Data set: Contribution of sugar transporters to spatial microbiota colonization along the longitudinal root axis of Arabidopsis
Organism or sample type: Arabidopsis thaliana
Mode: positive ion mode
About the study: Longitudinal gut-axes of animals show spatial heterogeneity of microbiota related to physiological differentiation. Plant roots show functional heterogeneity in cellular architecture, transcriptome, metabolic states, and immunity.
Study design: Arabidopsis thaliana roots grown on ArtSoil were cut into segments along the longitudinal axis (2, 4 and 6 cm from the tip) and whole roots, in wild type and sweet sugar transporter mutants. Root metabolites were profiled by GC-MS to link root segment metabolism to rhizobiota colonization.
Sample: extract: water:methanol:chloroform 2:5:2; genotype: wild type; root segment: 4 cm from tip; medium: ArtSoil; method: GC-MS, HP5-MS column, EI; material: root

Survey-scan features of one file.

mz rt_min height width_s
257.191 12.26 6.0e3 2
591.175 12.34 7.5e3 2
341.016 12.34 5.9e3 2
592.174 12.34 4.7e3 2
593.174 12.34 3.3e3 2
326.117 12.35 7.1e3 2
117.029 12.38 3.9e3 2
205.052 12.38 3.4e3 2
384.954 12.38 1.8e4 2
207.033 12.38 1.3e4 2
399.003 12.38 9.1e3 2
339.036 12.38 8.5e3 2
341.021 12.38 8.1e3 2
359.065 12.38 7.8e3 2
489.053 12.38 7.8e3 2
69.031 12.38 7.2e3 2
133.046 12.38 7.1e3 2
265.020 12.38 6.8e3 2
324.994 12.38 6.5e3 2
577.122 12.38 6.5e3 2
248.988 12.38 5.9e3 1
473.019 12.38 5.1e3 2
382.972 12.38 4.7e3 2
456.991 12.38 3.8e3 2
189.075 12.38 3.5e3 2
404.978 12.38 3.5e3 2
245.101 12.38 2.4e4 2
231.121 12.38 6.2e3 2
217.105 12.38 5.2e3 2
217.106 12.51 1.5e4 2
69.029 12.52 4.5e3 1
245.101 12.52 1.2e4 2
221.084 12.53 3.2e3 4
231.132 12.54 2.6e4 2
116.088 12.54 2.5e4 2
132.082 12.54 1.8e4 2
141.083 12.54 1.6e4 2
131.072 12.54 7.2e3 2
100.057 12.54 6.6e3 2
159.083 12.54 6.3e3 2
130.051 12.54 3.3e3 2
233.126 12.54 3.3e3 2
215.100 12.54 3.3e3 2
348.166 12.54 3.2e3 2
333.145 12.54 3.1e3 1
188.091 12.54 1.8e4 2
74.047 12.54 1.1e4 2
116.052 12.54 1.1e4 2
218.103 12.54 7.9e3 2
232.132 12.54 6.1e3 2
202.070 12.54 5.7e3 2
75.104 12.54 4.9e3 34
189.087 12.54 4.6e3 1
243.096 12.54 3.1e3 2
117.074 12.55 1.2e4 2
408.197 12.55 5.9e3 2
246.110 12.55 4.2e3 1
103.056 12.55 5.5e3 5
451.074 12.56 1.1e4 2
307.154 12.56 4.1e3 2
174.112 12.62 6.7e3 2
307.156 12.70 1.7e4 2
103.057 12.70 1.6e4 2
73.124 12.70 3.8e3 4
205.105 12.70 3.6e3 2
189.076 12.70 7.7e3 2
129.039 12.70 5.1e3 2
277.145 12.70 4.4e3 2
169.103 12.70 3.0e3 2
117.037 12.71 5.4e3 2
204.098 12.71 4.5e3 2
116.052 12.75 1.3e4 2
139.068 12.75 6.8e3 2
230.110 12.75 5.7e3 2
145.091 12.75 4.7e3 3
128.052 12.75 3.5e3 3
155.099 12.75 2.4e4 2
84.044 12.75 2.2e4 3
157.084 12.75 1.9e4 2
74.045 12.75 1.5e4 4
229.117 12.75 1.2e4 2
131.073 12.75 1.0e4 3
90.073 12.75 9.8e3 2
275.125 12.75 5.7e3 2
61.011 12.75 4.9e3 4
130.060 12.75 4.4e3 2
72.039 12.75 3.5e3 3
160.078 12.75 3.4e3 3
83.060 12.75 1.5e4 2
158.070 12.75 1.2e4 2
140.054 12.75 5.2e3 2
220.093 12.75 4.8e3 2
133.033 12.75 3.3e3 2
115.047 12.75 3.2e3 2
128.084 12.75 3.0e3 4
269.080 12.77 6.4e3 3
224.091 12.77 4.3e3 2
166.068 12.77 4.2e3 2
181.090 12.77 3.2e3 2
221.131 12.78 5.1e3 2
277.196 12.78 2.3e4 2
292.220 12.78 9.4e3 2
288.119 12.79 8.4e3 1
130.036 12.79 5.0e3 1
130.064 12.79 3.6e3 1
129.037 12.79 2.5e4 1
217.105 12.79 8.5e3 2
306.147 12.79 8.1e3 1
101.043 12.79 3.3e3 1
307.151 12.79 3.2e3 2
275.158 12.79 1.0e4 2
155.051 12.79 7.1e3 2
171.093 12.79 4.1e3 2
322.137 12.81 7.8e3 2
81.069 12.82 3.2e3 2
97.100 12.83 2.2e4 2
231.121 12.83 8.7e3 2
123.116 12.83 5.9e3 2
69.069 12.83 5.1e3 2
83.082 12.83 4.6e3 2
137.132 12.83 4.5e3 2
109.100 12.83 3.4e3 2
67.054 12.83 3.1e3 2
143.052 12.83 3.6e3 2
189.075 12.84 1.2e4 2
321.135 12.84 6.6e3 2
160.078 12.84 1.3e4 2
277.145 12.84 1.2e4 2
299.085 12.84 3.3e3 1
161.082 12.84 3.2e3 2
105.071 12.84 3.2e3 2
232.118 12.86 4.4e3 3
345.136 12.86 3.3e3 2
309.135 12.86 3.2e3 1
307.155 12.88 4.6e3 2
319.154 12.88 5.1e3 2
272.148 12.89 3.3e3 2
245.104 12.90 7.1e3 1
127.054 12.90 5.4e3 1
157.069 12.90 4.2e3 2
150.051 12.90 4.1e3 2
152.064 12.90 3.4e3 2
149.052 12.91 3.0e4 2
117.036 12.91 2.9e4 2
129.036 12.91 2.7e4 2
243.120 12.91 2.3e4 1
143.056 12.91 2.2e4 1
133.013 12.91 2.1e4 1
131.036 12.91 2.0e4 2
133.047 12.91 2.0e4 1
171.082 12.91 1.9e4 2
103.055 12.91 1.6e4 2
155.053 12.91 1.5e4 2
81.033 12.91 1.5e4 1
103.020 12.91 1.3e4 2
317.139 12.91 1.1e4 1
161.063 12.91 1.1e4 2
142.080 12.91 1.0e4 1
69.031 12.91 1.0e4 2
101.032 12.91 9.7e3 2
116.028 12.91 8.2e3 1
113.041 12.91 7.6e3 1
332.163 12.91 6.0e3 2
89.041 12.91 5.9e3 2
183.046 12.91 5.8e3 1
169.068 12.91 5.6e3 2
305.140 12.91 5.0e3 1
134.043 12.91 4.7e3 2
116.058 12.91 4.6e3 1
273.097 12.91 4.5e3 1
170.075 12.91 4.3e3 1
215.090 12.91 4.1e3 2
72.039 12.91 4.0e3 2
336.170 12.91 3.8e3 1
218.238 12.91 3.7e3 1
177.058 12.91 3.7e3 1
231.114 12.91 3.7e3 2
111.026 12.91 3.6e3 2
115.009 12.91 3.6e3 2
99.028 12.91 3.5e3 1
151.038 12.91 3.4e3 2
242.114 12.91 3.3e3 1
130.064 12.91 6.4e3 2
61.011 12.91 5.2e3 2
163.091 12.91 3.3e3 1
203.090 12.91 3.1e3 2
145.066 12.91 3.0e3 2
100.075 12.94 9.0e3 5
221.082 12.96 2.6e4 2
207.031 12.96 1.3e4 2
295.100 12.96 9.5e3 2
281.048 12.96 9.2e3 2
341.014 12.96 5.8e3 2
369.119 12.96 4.8e3 2
296.099 12.96 3.1e3 2
217.105 12.97 1.2e4 2
156.081 12.97 3.6e3 5
191.090 12.97 7.7e3 2
197.130 13.00 4.4e3 6
155.063 13.04 8.1e3 3
